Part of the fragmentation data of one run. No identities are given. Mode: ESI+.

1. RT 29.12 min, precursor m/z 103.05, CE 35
ms2 <- data.frame(mass_to_charge = c(60.02, 81.83, 90.30, 90.92),
  relInt = c(988, 1000, 173, 441))

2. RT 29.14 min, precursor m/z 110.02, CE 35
ms2 <- data.frame(mass_to_charge = c(89.60, 98.37),
  relInt = c(1000, 459))

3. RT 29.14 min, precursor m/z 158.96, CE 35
ms2 <- data.frame(mass_to_charge = c(90.97, 96.91, 100.98, 106.98, 113.06, 114.01, 114.89, 116.96, 117.96, 128.97, 131.11, 137.88, 138.57, 141.00, 147.27),
  relInt = c(156, 1000, 34, 44, 90, 44, 246, 92, 130, 120, 58, 63, 57, 54, 62))

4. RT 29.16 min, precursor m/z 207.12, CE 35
ms2 <- data.frame(mass_to_charge = c(89.02, 133.02, 145.11, 148.12, 149.15, 151.16, 164.26, 165.14, 166.15, 167.04, 184.99, 185.80, 189.15, 190.13, 194.03, 197.27, 198.29),
  relInt = c(82, 152, 97, 59, 39, 276, 34, 1000, 496, 157, 105, 54, 66, 34, 49, 39, 48))

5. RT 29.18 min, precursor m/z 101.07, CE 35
ms2 <- data.frame(mass_to_charge = c(56.94, 58.95, 59.98),
  relInt = c(34, 548, 1000))

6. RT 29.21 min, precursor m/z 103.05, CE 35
ms2 <- data.frame(mass_to_charge = c(60.03, 81.81, 90.69),
  relInt = c(1000, 897, 495))

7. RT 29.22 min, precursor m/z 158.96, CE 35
ms2 <- data.frame(mass_to_charge = c(91.01, 96.90, 106.92, 113.00, 114.08, 115.01, 117.11, 118.05, 128.97, 131.05, 137.95, 138.57, 141.12, 146.80, 147.46),
  relInt = c(121, 1000, 55, 85, 60, 181, 111, 139, 109, 63, 31, 46, 45, 31, 46))

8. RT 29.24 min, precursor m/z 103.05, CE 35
ms2 <- data.frame(mass_to_charge = c(81.52, 90.37),
  relInt = c(1000, 586))

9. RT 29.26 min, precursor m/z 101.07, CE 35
ms2 <- data.frame(mass_to_charge = c(56.96, 58.97, 59.95, 82.98),
  relInt = c(32, 546, 1000, 40))

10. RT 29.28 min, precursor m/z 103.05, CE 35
ms2 <- data.frame(mass_to_charge = c(81.52, 90.38),
  relInt = c(1000, 399))

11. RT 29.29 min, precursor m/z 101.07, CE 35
ms2 <- data.frame(mass_to_charge = c(57.02, 58.95, 59.94, 82.74, 89.37),
  relInt = c(58, 534, 1000, 43, 32))

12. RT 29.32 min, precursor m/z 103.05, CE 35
ms2 <- data.frame(mass_to_charge = c(81.49, 90.41),
  relInt = c(1000, 550))

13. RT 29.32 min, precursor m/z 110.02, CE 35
ms2 <- data.frame(mass_to_charge = c(89.56, 98.39),
  relInt = c(1000, 413))

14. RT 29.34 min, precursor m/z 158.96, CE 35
ms2 <- data.frame(mass_to_charge = c(90.97, 96.87, 106.91, 113.00, 114.21, 115.02, 117.00, 117.95, 129.02, 131.11, 138.26, 141.07, 147.43),
  relInt = c(130, 1000, 46, 62, 66, 204, 81, 137, 119, 49, 80, 33, 32))

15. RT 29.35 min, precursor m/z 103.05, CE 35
ms2 <- data.frame(mass_to_charge = c(81.49, 90.40),
  relInt = c(1000, 573))

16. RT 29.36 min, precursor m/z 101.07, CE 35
ms2 <- data.frame(mass_to_charge = c(56.92, 59.00, 60.01, 89.23),
  relInt = c(36, 514, 1000, 38))

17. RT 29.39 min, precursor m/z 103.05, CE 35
ms2 <- data.frame(mass_to_charge = c(81.49, 90.37),
  relInt = c(1000, 458))

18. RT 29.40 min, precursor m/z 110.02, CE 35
ms2 <- data.frame(mass_to_charge = c(89.56, 98.40),
  relInt = c(1000, 571))

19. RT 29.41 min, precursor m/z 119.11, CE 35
ms2 <- data.frame(mass_to_charge = c(59.96, 69.10, 74.99, 90.35, 91.09, 98.44, 100.90, 107.31, 108.13, 109.96, 118.92),
  relInt = c(217, 233, 33, 49, 212, 1000, 58, 312, 71, 763, 361))

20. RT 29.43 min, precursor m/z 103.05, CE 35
ms2 <- data.frame(mass_to_charge = c(81.52, 90.39),
  relInt = c(1000, 584))

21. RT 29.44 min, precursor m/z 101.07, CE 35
ms2 <- data.frame(mass_to_charge = c(57.02, 58.96, 60.04),
  relInt = c(34, 538, 1000))

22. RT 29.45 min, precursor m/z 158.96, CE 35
ms2 <- data.frame(mass_to_charge = c(91.02, 96.89, 106.95, 113.00, 114.12, 115.01, 116.91, 118.04, 128.95, 131.01, 137.91, 138.53, 141.02, 147.20),
  relInt = c(122, 1000, 42, 77, 49, 169, 60, 139, 113, 58, 32, 42, 46, 64))

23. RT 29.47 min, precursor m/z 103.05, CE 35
ms2 <- data.frame(mass_to_charge = c(81.60, 90.42),
  relInt = c(1000, 333))

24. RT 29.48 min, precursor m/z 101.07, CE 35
ms2 <- data.frame(mass_to_charge = c(57.04, 58.97, 59.97, 80.11),
  relInt = c(40, 574, 1000, 43))

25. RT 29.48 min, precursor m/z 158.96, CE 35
ms2 <- data.frame(mass_to_charge = c(90.98, 97.00, 106.97, 113.07, 114.20, 114.99, 116.96, 118.00, 129.04, 131.17, 137.89, 138.61, 147.07),
  relInt = c(130, 1000, 45, 72, 64, 207, 78, 151, 129, 47, 31, 35, 63))

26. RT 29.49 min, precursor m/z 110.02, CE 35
ms2 <- data.frame(mass_to_charge = c(89.45, 98.46),
  relInt = c(1000, 585))

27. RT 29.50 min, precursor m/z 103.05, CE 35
ms2 <- data.frame(mass_to_charge = c(81.56, 90.32),
  relInt = c(1000, 302))

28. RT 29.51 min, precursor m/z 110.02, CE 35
ms2 <- data.frame(mass_to_charge = c(89.61, 98.41),
  relInt = c(1000, 361))

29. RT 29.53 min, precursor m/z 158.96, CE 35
ms2 <- data.frame(mass_to_charge = c(91.02, 96.94, 107.06, 113.04, 114.26, 114.94, 116.94, 117.98, 128.95, 131.10, 137.79, 147.50),
  relInt = c(128, 1000, 43, 75, 59, 200, 87, 105, 132, 61, 37, 36))

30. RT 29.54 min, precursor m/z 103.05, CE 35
ms2 <- data.frame(mass_to_charge = c(81.52, 90.39),
  relInt = c(1000, 536))

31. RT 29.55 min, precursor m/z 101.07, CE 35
ms2 <- data.frame(mass_to_charge = c(56.96, 59.04, 59.95, 80.59, 82.98, 89.43),
  relInt = c(51, 504, 1000, 32, 39, 43))

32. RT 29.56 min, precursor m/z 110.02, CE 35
ms2 <- data.frame(mass_to_charge = c(89.55, 98.47),
  relInt = c(1000, 408))

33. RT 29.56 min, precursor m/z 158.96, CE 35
ms2 <- data.frame(mass_to_charge = c(91.00, 96.93, 107.06, 113.04, 114.97, 116.99, 118.02, 128.96, 131.04, 137.91, 141.04),
  relInt = c(146, 1000, 36, 70, 254, 75, 118, 110, 62, 59, 39))

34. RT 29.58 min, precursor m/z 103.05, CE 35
ms2 <- data.frame(mass_to_charge = c(81.55, 90.36),
  relInt = c(1000, 340))

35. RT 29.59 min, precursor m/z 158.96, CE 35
ms2 <- data.frame(mass_to_charge = c(72.03, 90.97, 97.00, 107.00, 112.96, 114.09, 114.95, 116.96, 117.93, 128.88, 131.06, 137.96, 138.57),
  relInt = c(37, 108, 1000, 40, 78, 34, 229, 72, 138, 95, 57, 42, 34))

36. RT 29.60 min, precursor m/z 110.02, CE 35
ms2 <- data.frame(mass_to_charge = c(89.57, 98.33),
  relInt = c(1000, 393))

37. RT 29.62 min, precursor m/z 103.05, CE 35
ms2 <- data.frame(mass_to_charge = c(81.50, 90.31, 90.98),
  relInt = c(1000, 526, 46))

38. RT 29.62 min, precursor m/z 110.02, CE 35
ms2 <- data.frame(mass_to_charge = c(89.58, 98.40),
  relInt = c(1000, 577))

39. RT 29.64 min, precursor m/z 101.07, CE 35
ms2 <- data.frame(mass_to_charge = c(58.99, 59.97),
  relInt = c(550, 1000))

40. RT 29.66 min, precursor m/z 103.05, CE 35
ms2 <- data.frame(mass_to_charge = c(59.99, 81.86, 90.76, 99.65),
  relInt = c(1000, 974, 557, 54))

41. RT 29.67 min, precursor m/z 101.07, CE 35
ms2 <- data.frame(mass_to_charge = c(56.95, 58.98, 59.94, 80.36, 89.29),
  relInt = c(39, 508, 1000, 41, 32))

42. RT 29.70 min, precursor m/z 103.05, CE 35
ms2 <- data.frame(mass_to_charge = c(81.51, 90.38),
  relInt = c(1000, 454))

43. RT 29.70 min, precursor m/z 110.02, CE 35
ms2 <- data.frame(mass_to_charge = c(89.42, 98.36),
  relInt = c(1000, 610))

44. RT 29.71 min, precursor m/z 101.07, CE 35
ms2 <- data.frame(mass_to_charge = c(56.93, 58.95, 59.93),
  relInt = c(44, 497, 1000))

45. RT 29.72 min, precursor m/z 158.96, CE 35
ms2 <- data.frame(mass_to_charge = c(71.99, 91.01, 96.91, 99.00, 102.22, 106.93, 112.91, 114.23, 114.93, 116.98, 117.94, 128.97, 131.12, 137.92, 138.66, 147.23),
  relInt = c(31, 129, 1000, 33, 30, 30, 87, 48, 149, 95, 134, 126, 45, 45, 30, 37))

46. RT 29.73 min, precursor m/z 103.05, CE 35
ms2 <- data.frame(mass_to_charge = c(81.51, 90.39),
  relInt = c(1000, 564))

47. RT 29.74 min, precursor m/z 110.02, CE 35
ms2 <- data.frame(mass_to_charge = c(89.52, 98.43),
  relInt = c(1000, 472))

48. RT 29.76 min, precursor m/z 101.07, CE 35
ms2 <- data.frame(mass_to_charge = c(59.01, 59.97, 80.48),
  relInt = c(523, 1000, 35))

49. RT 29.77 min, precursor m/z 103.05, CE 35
ms2 <- data.frame(mass_to_charge = c(81.50, 90.30, 90.97),
  relInt = c(1000, 521, 42))

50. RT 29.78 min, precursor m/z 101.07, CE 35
ms2 <- data.frame(mass_to_charge = c(57.08, 58.96, 59.94, 80.45, 83.06, 89.37),
  relInt = c(36, 509, 1000, 30, 31, 45))

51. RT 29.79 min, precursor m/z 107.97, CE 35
ms2 <- data.frame(mass_to_charge = c(89.41, 98.32),
  relInt = c(1000, 583))

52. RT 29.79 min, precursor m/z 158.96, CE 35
ms2 <- data.frame(mass_to_charge = c(72.00, 90.95, 96.87, 106.99, 113.03, 114.06, 115.00, 117.00, 117.98, 128.98, 131.02, 138.17, 140.93, 147.40),
  relInt = c(37, 113, 1000, 56, 62, 57, 186, 104, 98, 115, 58, 78, 49, 67))

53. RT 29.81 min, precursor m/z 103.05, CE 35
ms2 <- data.frame(mass_to_charge = c(81.51, 90.40),
  relInt = c(1000, 555))

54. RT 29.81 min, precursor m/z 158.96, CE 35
ms2 <- data.frame(mass_to_charge = c(72.02, 90.98, 96.91, 101.02, 112.93, 114.26, 114.93, 117.07, 118.00, 128.84, 131.03, 138.22, 147.38, 149.81),
  relInt = c(37, 147, 1000, 44, 67, 44, 215, 65, 159, 119, 80, 82, 31, 30))

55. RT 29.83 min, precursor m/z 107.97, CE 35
ms2 <- data.frame(mass_to_charge = c(89.58, 98.40),
  relInt = c(1000, 403))

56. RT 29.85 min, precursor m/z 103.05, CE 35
ms2 <- data.frame(mass_to_charge = c(59.94, 81.80, 82.57, 90.71),
  relInt = c(1000, 872, 36, 448))

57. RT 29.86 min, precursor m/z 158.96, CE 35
ms2 <- data.frame(mass_to_charge = c(90.98, 96.92, 107.04, 112.91, 114.19, 115.00, 116.93, 117.98, 128.97, 131.00, 138.26, 141.08, 147.22),
  relInt = c(113, 1000, 48, 52, 60, 218, 63, 124, 114, 54, 97, 45, 59))

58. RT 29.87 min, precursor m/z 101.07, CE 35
ms2 <- data.frame(mass_to_charge = c(57.06, 58.94, 59.91, 80.45),
  relInt = c(45, 440, 1000, 31))

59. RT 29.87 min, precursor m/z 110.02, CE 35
ms2 <- data.frame(mass_to_charge = c(89.43, 98.39),
  relInt = c(1000, 579))

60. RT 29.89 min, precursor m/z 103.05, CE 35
ms2 <- data.frame(mass_to_charge = c(81.55, 90.40),
  relInt = c(1000, 351))

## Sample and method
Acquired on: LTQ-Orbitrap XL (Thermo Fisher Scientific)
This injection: blank injection
Study: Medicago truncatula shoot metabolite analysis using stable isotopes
